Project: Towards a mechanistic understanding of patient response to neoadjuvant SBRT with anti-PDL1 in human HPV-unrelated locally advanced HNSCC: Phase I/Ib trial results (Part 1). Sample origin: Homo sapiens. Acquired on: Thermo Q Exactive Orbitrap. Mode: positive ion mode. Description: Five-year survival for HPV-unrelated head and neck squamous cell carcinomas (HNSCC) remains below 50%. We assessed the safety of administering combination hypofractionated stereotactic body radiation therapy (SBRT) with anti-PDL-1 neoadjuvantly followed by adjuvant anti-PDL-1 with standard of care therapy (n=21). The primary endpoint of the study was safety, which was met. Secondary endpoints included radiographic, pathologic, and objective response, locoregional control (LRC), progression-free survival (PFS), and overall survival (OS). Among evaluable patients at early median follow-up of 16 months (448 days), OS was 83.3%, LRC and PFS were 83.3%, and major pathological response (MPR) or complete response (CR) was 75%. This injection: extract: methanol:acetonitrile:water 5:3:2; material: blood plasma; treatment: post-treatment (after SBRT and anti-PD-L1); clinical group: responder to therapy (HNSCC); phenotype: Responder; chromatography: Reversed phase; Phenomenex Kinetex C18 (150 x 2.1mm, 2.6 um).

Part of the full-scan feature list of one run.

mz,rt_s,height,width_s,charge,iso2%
261.011,38,9.9e5,2,-,-
148.060,38,8.2e5,4,-,-
76.040,38,7.4e5,2,-,-
169.986,38,7.2e5,2,-,-
208.891,38,7.0e5,1,-,-
148.004,38,6.9e5,3,-,-
154.059,38,6.7e5,2,-,-
328.998,38,6.2e5,1,-,-
176.103,38,5.5e5,3,-,-
138.906,38,4.4e5,1,-,-
320.967,38,4.3e5,1,-,-
365.105,38,3.9e5,2,-,-
140.068,39,2.1e7,2,1,-
160.034,39,2.3e6,1,-,-
83.022,39,1.9e6,1,-,-
74.097,39,1.2e6,5,-,-
146.117,39,9.6e5,2,-,-
318.970,39,6.4e5,1,-,-
196.865,39,4.6e5,1,-,-
198.862,39,4.5e5,1,-,-
116.071,39,7.1e7,1,1,-
70.066,39,3.9e6,1,1,-
138.052,39,1.4e6,2,-,-
277.089,39,1.2e6,2,-,-
138.055,39,1.1e6,2,-,-
102.067,39,6.8e5,4,-,-
86.097,39,4.1e8,1,1,-
118.086,39,6.4e7,2,1,4
137.046,39,2.3e7,1,1,3
72.082,39,1.9e7,1,1,-
182.081,39,1.9e7,1,1,-
204.123,39,1.4e7,1,1,-
159.028,39,6.5e6,1,-,-
165.055,39,5.3e6,1,1,-
130.050,39,5.3e6,4,-,-
150.058,39,4.9e6,1,-,-
259.079,39,4.3e6,1,-,-
136.076,39,4.1e6,1,1,-
169.036,39,3.1e6,1,-,-
160.133,39,3.0e6,1,-,-
130.086,39,3.0e6,1,-,-
291.070,39,2.3e6,1,-,-
102.128,39,2.0e6,1,-,-
333.115,39,1.9e6,1,-,-
133.032,39,1.6e6,1,-,-
87.094,39,1.6e6,2,-,-
123.044,39,1.5e6,1,1,-
349.085,39,1.5e6,2,-,-
226.045,39,1.4e6,1,-,-
218.139,39,1.1e6,1,-,-
212.999,39,1.1e6,1,1,-
495.168,39,8.7e5,1,-,-
189.073,39,8.6e5,1,-,-
176.066,39,8.6e5,1,-,-
215.016,39,8.5e5,1,-,-
181.009,39,8.4e5,1,-,-
158.117,39,8.1e5,1,-,-
261.058,39,7.8e5,1,-,-
119.016,39,7.8e5,1,-,-
247.042,39,7.5e5,1,-,-
269.088,39,7.5e5,1,-,-
148.097,39,7.4e5,1,-,-
229.154,39,7.2e5,1,-,-
119.049,39,6.7e5,1,-,-
144.102,39,6.4e5,2,-,-
406.104,39,5.8e5,1,-,-
186.112,39,5.5e5,1,-,-
270.958,39,5.5e5,1,-,-
187.058,39,5.4e5,2,-,-
201.076,39,5.2e5,2,-,-
254.123,39,5.0e5,1,-,-
102.055,39,4.8e5,9,-,-
268.104,39,4.3e5,3,-,-
84.081,39,4.1e5,29,-,-
172.133,39,3.9e5,1,-,-
229.118,39,3.8e5,1,-,-
351.126,39,3.8e5,1,-,-
267.058,39,3.8e5,1,-,-
132.102,39,3.3e7,2,1,-
166.086,39,4.6e6,2,1,-
366.111,39,2.4e6,2,1,-
384.122,39,1.9e6,2,1,-
76.040,39,1.0e6,63,-,-
388.093,39,1.0e6,2,-,-
217.104,39,6.4e5,3,-,-
205.097,39,5.3e5,2,-,-
838.803,39,4.5e5,2,-,-
188.071,39,4.2e5,2,-,-
178.134,39,3.7e5,2,-,-
148.043,39,3.6e5,2,-,-
636.758,40,1.9e7,2,1,1
658.740,40,3.3e6,2,1,-
241.031,40,4.7e5,4,-,-
745.871,40,9.1e5,2,1,-
652.732,40,8.0e5,2,-,-
110.020,40,5.0e5,3,-,-
631.803,40,2.2e7,2,1,2
614.776,40,4.4e6,4,1,-
164.930,40,3.5e6,2,-,-
323.011,40,1.7e6,2,1,-
360.967,40,1.2e6,3,1,-
756.717,40,7.0e5,2,1,-
126.022,40,5.4e5,3,-,-
222.888,40,3.7e5,2,-,-
142.948,41,8.3e6,2,-,-
262.907,41,1.8e6,2,-,-
88.076,41,5.9e5,10,-,-
712.753,41,8.0e5,3,1,-
98.985,42,1.8e7,5,-,-
699.865,42,7.0e6,4,1,2
140.011,42,4.7e6,5,1,-
646.802,42,1.4e6,3,1,-
131.010,42,7.4e5,5,-,-
240.925,42,7.0e5,3,-,-
114.092,42,4.3e5,10,-,-
729.839,43,1.1e6,4,1,-
79.022,44,2.1e6,7,1,-
660.837,44,1.7e6,8,1,-
673.850,44,4.3e5,7,-,-
659.834,45,1.1e7,8,-,-
371.101,45,9.1e5,78,-,-
113.060,45,7.1e5,60,-,-
123.055,45,5.7e5,61,1,-
236.998,46,7.8e5,3,1,-
281.922,47,7.9e5,2,-,-
242.982,48,2.1e6,3,1,-
291.951,48,4.6e5,2,-,-
219.966,48,4.2e5,3,-,-
429.025,48,3.7e5,2,-,-
473.949,48,6.7e5,2,1,31
437.972,49,5.1e6,5,-,-
182.081,49,1.8e6,7,-,-
393.982,49,1.1e6,5,1,3
143.034,49,4.5e5,7,-,-
125.023,49,3.9e5,2,1,-
171.029,49,3.7e5,4,-,-
215.016,50,5.7e7,6,1,2
293.097,50,1.3e6,6,1,-
145.049,50,8.0e5,67,-,-
256.042,50,4.0e5,5,-,-
188.055,50,4.0e5,4,-,-
152.034,50,3.6e5,4,1,-
210.060,50,1.1e8,4,1,1
193.034,50,3.7e7,4,1,2
129.018,50,3.1e7,4,1,1
147.029,50,2.5e7,4,1,1
175.024,50,2.3e7,4,1,1
139.002,50,1.5e7,4,1,1
111.008,50,8.3e6,4,1,1
157.013,50,7.4e6,4,1,1
230.990,50,2.4e6,4,1,7
407.043,50,2.4e6,5,1,5
402.087,50,2.2e6,4,1,3
308.021,50,2.0e6,5,2,-
68.998,50,1.3e6,4,1,-
438.979,50,1.2e6,6,-,-
165.055,50,4.2e5,7,1,62
238.092,50,4.1e5,6,-,-
132.102,51,6.3e6,8,-,-
87.008,51,6.5e5,4,-,-
125.107,51,5.9e5,3,-,-
409.019,52,1.6e6,8,1,-
212.007,52,1.4e6,8,-,-
223.063,52,1.2e6,70,-,-
615.034,52,7.9e5,6,1,7
297.082,52,4.7e5,63,-,-
133.105,52,4.5e5,8,-,-
745.870,55,7.8e5,7,1,-
828.785,55,5.5e5,8,1,-
389.111,56,3.7e5,54,-,-
110.020,64,5.9e5,24,-,-
111.039,64,5.3e5,29,-,-
94.046,64,4.2e5,26,-,-
127.039,67,1.3e6,3,1,11
143.034,68,5.5e5,3,1,25
167.013,68,5.3e5,14,-,-
110.060,68,5.2e5,3,1,13
128.071,68,3.9e5,36,1,9
84.045,68,7.5e5,4,1,-
124.039,68,4.0e5,49,-,-
102.034,71,1.1e6,24,-,-
90.526,71,6.9e5,32,-,-
99.532,71,4.5e5,32,-,-
158.003,71,3.9e5,31,-,-
166.086,71,2.6e6,20,1,-
120.081,71,1.2e6,21,1,-
126.055,71,5.0e5,26,1,11
182.985,71,4.3e5,25,-,-
154.990,71,4.2e5,29,-,-
628.194,71,3.7e5,58,-,-
149.023,71,3.6e5,57,-,-
554.175,71,4.7e5,58,-,-
87.081,80,3.9e6,20,-,-
136.062,80,1.1e6,47,1,-
105.091,84,1.9e6,22,1,-
69.071,85,8.2e5,21,-,-
367.891,89,4.7e5,19,-,-
505.906,90,9.4e5,20,1,-
104.107,95,3.8e5,1,-,-
127.039,97,5.8e5,1,-,-
652.732,97,6.8e5,18,-,-
104.107,97,4.7e5,5,-,-
127.039,98,6.1e5,2,-,-
130.050,99,7.1e5,10,-,-
84.081,99,3.7e5,24,-,-
87.081,99,5.2e5,3,-,-
84.045,99,3.7e5,26,-,-
127.039,100,5.4e5,11,-,-
632.785,102,1.8e7,3,1,2
614.776,102,1.9e8,4,1,2
487.872,102,3.8e6,3,-,-
655.802,102,2.6e6,4,1,-
673.813,102,8.3e5,3,-,-
674.808,102,6.0e5,3,1,-
360.967,103,4.7e7,4,1,1
674.832,103,7.4e5,3,-,-
318.959,103,7.1e5,4,-,-
233.055,103,6.1e5,4,1,-
631.802,103,1.9e8,10,1,1
129.055,103,5.3e5,2,-,-
101.060,103,3.6e5,2,-,-
205.097,103,7.6e6,1,1,-
188.070,103,7.1e6,1,1,-
818.865,103,4.5e6,1,1,6
636.758,103,4.2e6,3,1,1
794.840,103,4.0e5,1,-,-
181.072,104,1.2e6,2,1,-
178.134,104,1.1e6,1,-,-
300.201,104,5.5e5,2,-,-
209.138,104,4.9e5,1,-,-
283.175,104,3.8e5,2,1,-
367.892,104,5.5e5,2,-,-
505.907,104,3.4e6,1,1,-
344.228,104,1.7e6,1,1,-
488.880,104,1.5e6,2,1,-
253.164,104,7.5e5,2,-,-
554.175,104,6.0e5,3,1,-
111.040,104,5.3e5,3,-,-
195.123,104,5.2e5,13,-,-
628.194,104,4.2e5,3,-,-
463.130,104,3.7e5,10,-,-
388.254,105,1.4e6,2,1,-
247.144,105,7.1e5,1,1,-
358.207,105,6.9e5,2,1,-
227.175,105,4.4e5,2,-,-
246.170,105,4.2e5,2,-,-
167.013,105,3.9e5,3,-,-
503.891,105,1.7e6,2,1,-
118.087,105,1.2e6,11,1,-
432.280,105,7.3e5,2,1,-
402.233,105,5.4e5,1,-,-
207.149,105,3.9e5,2,-,-
486.864,105,7.5e6,2,-,-
102.034,105,1.6e6,7,-,-
130.159,105,8.8e5,2,1,-
223.154,105,7.5e5,2,-,-
94.046,105,5.7e5,7,-,-
476.306,105,3.6e5,2,-,-
129.102,106,2.3e6,2,1,-
235.180,106,5.3e6,2,1,-
139.075,106,3.7e6,3,-,-
195.088,106,3.5e6,2,1,-
265.118,106,1.3e6,2,1,-
130.050,106,1.0e6,16,-,-
737.619,106,5.6e5,2,-,-
267.180,106,5.5e5,2,1,-
340.259,106,4.2e5,2,-,-
737.507,106,4.0e5,3,-,-
829.696,106,3.7e5,1,-,-
187.096,107,1.3e8,2,1,1
227.089,107,2.0e7,2,1,1
205.107,107,2.0e7,2,1,1
129.055,107,6.8e6,2,1,-
111.044,107,3.6e6,2,1,-
147.065,107,2.7e6,2,1,-
101.060,107,2.6e6,2,1,-
222.133,107,2.1e6,2,1,-
83.050,107,9.2e5,2,-,-
169.086,107,8.9e5,2,-,-
163.057,107,5.6e5,2,-,-
663.958,107,4.7e5,2,-,-
243.063,107,7.0e5,2,-,-
224.080,107,5.5e5,2,-,-
431.189,107,4.0e5,2,-,-
104.107,107,4.6e5,2,-,-
138.055,108,7.9e5,3,-,-
225.088,108,5.5e5,2,-,-
180.065,108,4.3e5,2,-,-
114.092,109,3.1e7,2,1,-
155.118,109,4.9e5,2,-,-
213.142,109,4.4e5,3,-,-
589.792,109,1.7e6,5,1,-
87.081,109,1.7e6,3,1,-
286.201,109,1.2e6,2,1,-
110.020,109,1.1e6,8,-,-
572.766,109,1.0e6,5,1,-
154.990,109,6.0e5,8,-,-
445.861,109,5.7e5,5,-,-
85.065,109,5.4e5,3,-,-
218.211,109,5.1e5,2,-,-
122.547,109,5.1e5,12,-,-
69.071,109,3.9e5,4,-,-
245.138,109,3.4e7,3,1,1
280.175,109,2.2e6,3,1,-
301.104,109,4.8e5,3,-,-
285.130,110,6.8e6,3,1,1
308.206,110,3.8e6,2,1,-
263.149,110,2.7e6,3,1,-
177.091,111,8.1e5,3,-,-
84.058,111,6.1e5,5,-,-
128.107,111,4.0e6,3,1,-
114.074,111,9.4e5,4,1,-
310.201,111,6.5e5,2,1,-
215.127,111,1.9e8,3,1,1
233.138,111,1.5e8,3,1,1
255.120,111,6.0e7,3,1,1
129.055,111,3.0e7,3,1,1
147.065,111,2.2e7,3,1,1
250.165,111,1.9e7,3,1,1
111.044,111,1.2e7,3,1,-
101.060,111,9.6e6,3,1,-
197.117,111,9.5e6,3,1,-
522.355,111,4.5e6,5,1,-
256.154,111,4.4e6,3,1,-
278.196,111,3.7e6,3,1,-
487.251,111,3.0e6,2,1,5
83.050,111,3.0e6,3,1,-
271.094,111,2.7e6,3,1,7
105.091,111,2.1e6,3,1,-
153.091,111,1.9e6,3,-,-
69.071,111,1.2e6,2,-,-
252.111,111,8.2e5,3,2,-
113.060,111,8.0e5,14,-,-
142.086,111,7.6e5,2,-,-
177.073,111,7.6e5,4,2,-
509.233,111,6.6e5,3,1,-
503.215,111,6.3e5,2,1,-
519.188,111,5.6e5,2,1,42
239.146,111,5.4e5,3,-,-
288.216,111,5.2e5,2,-,-
465.269,111,4.9e5,2,-,-
170.081,111,4.9e5,3,-,-
659.834,111,4.5e5,4,-,-
146.117,111,4.3e5,3,-,-
615.844,111,4.2e5,2,-,-
151.112,111,3.6e5,3,-,-
124.039,111,3.6e5,21,-,-
179.106,112,1.1e6,3,1,-
350.180,112,1.0e7,2,1,2
333.154,112,4.3e6,2,1,3
355.136,112,3.4e6,2,1,-
76.040,112,9.5e5,14,-,-
209.117,112,5.1e5,3,-,-
114.066,112,4.7e5,26,-,-
568.339,112,4.4e5,3,1,-
201.112,112,4.4e5,3,-,-
167.106,112,4.0e5,4,-,-
86.097,112,3.8e5,13,-,-
167.047,113,2.2e6,3,1,-
84.058,113,9.7e5,10,-,-
275.101,113,9.7e5,2,-,-
114.074,113,9.5e5,2,-,-
205.107,113,6.3e5,3,1,24
303.180,113,3.6e5,3,-,-
253.119,113,1.1e7,3,1,-
104.107,113,6.4e5,2,-,-
298.177,113,1.8e6,3,1,-
213.196,113,1.1e6,4,1,-
98.985,113,3.8e5,4,-,-
246.242,113,3.6e5,3,-,-
313.162,114,4.1e6,3,1,-
314.232,114,4.7e5,3,1,-
110.020,114,8.9e5,5,-,-
229.143,114,8.0e5,3,1,-
83.061,115,1.1e8,11,1,-
273.169,115,2.5e7,3,1,1
408.222,115,8.4e6,3,1,4
336.237,115,7.9e6,2,1,2
373.185,115,6.3e6,3,1,2
291.180,115,4.0e6,3,1,2
74.097,115,3.9e6,8,-,-
413.177,115,3.8e6,3,1,3
308.206,115,3.6e6,3,1,2
84.081,115,2.0e6,15,1,-
391.195,115,1.8e6,3,1,-
97.077,115,1.4e6,11,1,-
494.323,115,1.1e6,6,1,-
114.074,115,9.8e5,2,-,-
191.106,115,8.6e5,3,1,-
111.021,115,6.6e5,4,-,-
101.071,115,6.1e5,14,-,-
102.128,115,5.5e5,8,-,-
183.078,115,4.9e5,3,-,-
163.133,115,4.5e5,3,-,-
329.135,115,4.0e5,3,-,-
131.533,115,3.6e5,6,-,-
520.339,115,2.8e6,7,1,-
361.185,116,1.7e7,3,1,3
378.212,116,1.4e7,4,1,3
343.175,116,4.9e6,3,1,3
